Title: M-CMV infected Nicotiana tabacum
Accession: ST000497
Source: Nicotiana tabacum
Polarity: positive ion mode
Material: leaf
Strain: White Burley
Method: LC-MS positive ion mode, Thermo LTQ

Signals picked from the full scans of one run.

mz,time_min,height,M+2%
685.3,4.13,1.6e4,-
628.1,4.14,1.5e4,-
404.5,4.15,2.7e4,-
251.2,4.15,2.1e4,-
360.2,4.15,1.8e4,-
854.2,4.15,1.7e4,-
368.3,4.15,1.5e4,-
105.1,4.16,4.4e4,-
233.3,4.16,3.3e4,-
440.9,4.16,1.8e4,-
492.4,4.16,1.6e4,-
548.0,4.17,3.8e4,-
520.4,4.17,3.6e4,-
86.3,4.17,3.0e4,-
519.5,4.17,3.0e4,-
286.3,4.17,2.5e4,-
500.3,4.17,2.4e4,-
394.3,4.17,2.1e4,-
553.6,4.17,1.8e4,-
501.1,4.17,1.7e4,-
299.3,4.18,5.1e4,-
309.1,4.18,4.0e4,-
389.3,4.18,2.9e4,-
525.4,4.18,2.8e4,-
526.5,4.18,2.3e4,-
541.8,4.18,1.7e4,-
757.6,4.18,1.5e4,-
241.2,4.18,5.2e4,-
216.1,4.18,4.1e4,-
499.3,4.18,3.3e4,-
505.4,4.18,3.3e4,-
242.2,4.18,2.3e4,-
805.3,4.18,1.9e4,-
353.3,4.19,4.4e4,-
484.2,4.19,4.0e4,-
300.3,4.19,2.8e4,-
606.2,4.19,2.6e4,-
482.4,4.19,1.8e4,-
331.3,4.20,2.4e4,-
840.4,4.20,2.3e4,-
